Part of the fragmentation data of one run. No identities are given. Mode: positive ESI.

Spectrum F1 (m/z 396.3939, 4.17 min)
59.0628 958
118.0849 35
118.1225 31
295.1979 47
338.3403 42
364.3219 38
364.3420 32
379.2750 34
379.3319 47
379.3538 45
396.3956 999

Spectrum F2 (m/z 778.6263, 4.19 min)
129.0548 83
147.0650 46
149.0223 100
184.0725 69
241.1799 72
259.1904 121
261.1521 32
279.1601 56
371.3165 999
388.3440 296
391.2844 443
575.5044 250
593.5145 185
619.4726 38
619.5165 57
637.4832 173
637.5302 58
735.4670 40
760.4749 65
760.5176 182
761.4897 67

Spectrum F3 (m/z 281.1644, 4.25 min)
121.0275 49
122.0332 38
123.0359 47
149.0219 634
150.0259 846
151.0280 999
205.0852 53
206.0869 54
207.0907 218
239.1497 31
281.1653 275

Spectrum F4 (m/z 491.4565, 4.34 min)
100.1138 7
101.0727 6
101.1075 47
123.1178 22
306.1342 10
352.3229 25
362.1879 36
379.1637 6
390.3686 9
418.2315 9
418.2477 8
418.3681 120
419.2510 6
435.2333 17
474.3175 52
474.3385 8
491.4553 999

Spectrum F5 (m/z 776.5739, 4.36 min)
184.0736 117
591.4973 49
617.5156 37
635.5091 13
740.5154 5
758.5612 122
776.5757 999

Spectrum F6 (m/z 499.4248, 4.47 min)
59.0620 156
88.1119 30
372.9666 37
373.9746 71
406.3631 16
413.2650 142
426.3180 22
439.2882 97
439.3332 80
441.2762 23
441.2981 40
446.3959 26
446.4215 29
449.3997 23
450.3834 62
450.4106 19
455.2707 22
464.3477 37
464.3753 18
464.4141 76
464.4410 34
481.3041 18
481.4103 18
481.4351 30
482.3754 79
482.4160 43
482.4390 55
499.4281 999

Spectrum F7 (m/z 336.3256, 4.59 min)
56.0521 6
57.0719 6
59.0645 42
84.0850 5
93.0684 5
95.0884 16
98.0940 50
109.0990 13
143.0655 7
149.0249 7
151.0998 42
239.2347 20
255.2072 18
256.2606 18
278.1905 14
295.0611 15
301.1693 10
319.1630 30
319.2823 76
319.3046 15
336.3262 999

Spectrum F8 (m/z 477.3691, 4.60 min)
59.0627 209
87.0973 11
88.1116 24
99.0885 11
134.0806 10
394.2144 22
394.2592 11
442.3196 42
442.3668 12
459.3596 9
459.4291 24
460.2818 27
460.2954 18
477.3717 999

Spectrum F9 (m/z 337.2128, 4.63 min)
59.0631 999
279.0956 50
337.2131 574

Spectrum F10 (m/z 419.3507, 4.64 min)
57.0718 71
71.0874 244
85.1023 180
127.1481 198
149.0229 999
167.0337 100
275.1633 242
293.1767 238

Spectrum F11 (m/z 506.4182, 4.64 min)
59.0600 39
59.0661 31
88.1122 901
123.1152 57
124.1182 76
171.1341 41
273.1698 38
315.1787 30
366.3296 76
367.3433 159
396.3779 45
432.3797 101
433.2438 53
433.2605 36
433.3906 478
489.3156 126
506.4201 999

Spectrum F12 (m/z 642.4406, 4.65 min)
59.0632 132
145.1047 124
200.1318 97
239.2413 611
277.2121 172
281.2416 115
301.1448 119
367.2946 264
369.2136 66
369.2326 396
385.2925 661
425.3195 355
453.3659 220
453.3786 439
467.3610 372
467.3715 223
467.3945 149
481.3845 151
487.3408 456
505.3359 149
505.3507 999
505.3728 232
607.4713 424
607.4996 297
607.5151 169
625.3881 172
625.3998 762
625.4269 516

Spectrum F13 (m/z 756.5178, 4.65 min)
133.0947 11
184.0725 23
279.2757 24
313.2662 25
364.2690 64
366.1432 7
375.2515 54
375.2672 11
393.2583 19
393.2747 11
449.3149 12
498.2564 50
515.2609 13
516.2761 13
571.4788 13
573.5253 14
597.4724 28
597.5056 91
598.3947 18
613.4833 9
615.4902 103
615.5180 34
738.4955 224
756.5259 999

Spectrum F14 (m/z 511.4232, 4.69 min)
59.0631 69
69.0471 346
181.1111 32
189.1271 24
293.1993 111
325.2022 16
325.2197 53
429.2177 85
476.2215 135
476.4123 51
493.4141 13
494.2233 13
494.2437 89
494.3999 39
494.4364 52
511.4246 999

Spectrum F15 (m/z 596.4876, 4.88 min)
165.0911 71
191.1056 99
211.0893 33
217.0885 29
253.0957 24
318.1250 27
478.2296 44
487.3806 367
505.3765 111
505.4039 210
536.3865 70
536.4044 35
536.8835 46
540.4721 35
547.4590 105
555.4174 124
558.4646 71
561.4237 142
561.4587 340
561.4911 24
561.5307 47
578.4634 90
578.5163 48
579.4653 211
579.4858 24
579.5039 36
594.5174 24
596.4857 999

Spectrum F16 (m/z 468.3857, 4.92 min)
59.0614 26
83.0873 16
88.1135 55
89.0621 49
131.0696 13
133.0835 53
177.1124 78
198.0759 25
198.1108 16
239.1421 27
283.1744 365
349.3607 15
390.3594 54
405.3286 24
408.3563 39
415.3193 16
427.3172 40
427.3438 92
427.3615 52
427.3867 32
433.3842 24
433.4034 171
433.4295 24
450.3969 192
451.3307 50
451.3719 81
451.4134 242
468.3926 999

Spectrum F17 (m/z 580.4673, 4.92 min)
59.0606 53
59.0652 88
301.1394 895
302.1440 999
527.5025 52
563.4099 44
563.4751 31

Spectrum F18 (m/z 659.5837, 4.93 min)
59.0625 10
101.1125 10
102.1283 97
227.1273 7
301.1407 24
311.2645 5
352.2568 12
401.3531 8
414.2765 6
471.2718 8
473.2778 8
518.4183 7
590.4852 8
601.4560 7
624.4506 10
624.4884 12
641.3705 7
642.4596 62
659.5763 999

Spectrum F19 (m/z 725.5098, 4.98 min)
59.0644 41
101.1116 35
184.0766 38
301.1489 14
335.1284 342
335.2336 14
362.2699 33
413.2687 297
447.3687 36
536.4697 23
542.4383 11
542.4820 23
584.5184 12
651.4067 25
666.5040 13
697.5380 33
707.4757 20
708.5273 20
708.5911 20
725.5154 999

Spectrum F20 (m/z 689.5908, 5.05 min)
184.0727 281
392.2709 11
394.2988 28
411.2481 9
504.3119 27
545.3690 21
591.5134 46
601.4167 11
671.4938 11
671.5230 11
672.4994 13
672.5383 9
681.5562 16
682.5459 9
689.5848 999

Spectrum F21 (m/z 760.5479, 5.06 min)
184.0728 458
337.2767 50
339.2892 65
517.4637 68
575.5018 317
601.5184 999
619.5211 664
641.4194 48
700.4904 180
702.4946 265
742.5409 678
742.5815 37

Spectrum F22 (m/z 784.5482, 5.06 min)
184.0711 37
313.2720 15
339.2888 8
375.2544 18
393.2876 11
490.2933 12
516.2632 17
598.4744 8
598.5098 21
599.4951 231
601.4652 15
625.5134 98
643.5125 43
643.5413 25
725.5247 12
748.5222 13
749.5914 7
766.5362 128
766.5818 42
782.0474 8
784.5413 999

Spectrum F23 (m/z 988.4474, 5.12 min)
88.1141 48
518.4639 36
843.4720 20
884.4575 10
884.5162 21
915.5078 16
930.5666 21
930.6179 72
970.5627 11
988.4470 999

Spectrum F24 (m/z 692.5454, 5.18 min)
184.0726 216
301.1421 128
302.1461 84
308.2033 22
313.2743 16
385.2788 47
393.2408 17
413.2667 349
414.2704 462
551.4447 15
577.5233 252
657.3857 15
657.4950 17
675.5217 38
692.5492 999

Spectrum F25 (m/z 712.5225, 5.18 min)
184.0719 205
523.4691 400
695.4888 42
701.5505 15
712.5248 999

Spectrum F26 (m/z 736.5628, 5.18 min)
184.0732 204
550.4954 43
551.4962 151
595.5187 54
678.5064 999
736.5530 769

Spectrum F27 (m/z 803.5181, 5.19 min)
184.0737 75
339.2910 999
385.2754 488
413.2677 604
475.2974 34
785.5150 223

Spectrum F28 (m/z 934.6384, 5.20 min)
415.1781 40
471.2381 55
527.2991 105
563.2351 27
581.2415 58
583.3591 22
619.2767 10
619.3038 17
637.2965 80
639.4219 22
675.3510 46
693.3636 136
731.3954 28
731.4233 57
749.4230 232
787.4680 22
805.4893 79
843.5385 18
861.5463 19
899.5909 13
917.6237 13
934.6392 999

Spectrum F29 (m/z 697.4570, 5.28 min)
59.0622 51
167.1114 38
205.1647 55
251.0446 49
301.1364 107
307.1061 233
363.1749 786
419.2379 926
475.2943 999
511.2717 58
624.3782 45
644.5160 39
679.4189 93
679.4573 47
680.4258 100
680.4560 107
680.4852 40

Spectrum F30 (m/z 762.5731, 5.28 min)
184.0725 169
577.5141 33
603.5344 57
621.5419 131
704.5220 999
762.5687 565

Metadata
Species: Mus musculus
Method: QTOF positive mode
Treatment: palmitate + oleate
Genotype: wild type
Material: macrophages
Title: Metabolomics Workbench ST000684 - GNPS - Effect of fatty acids on macrophage (wild type versus knockout) lipid levels
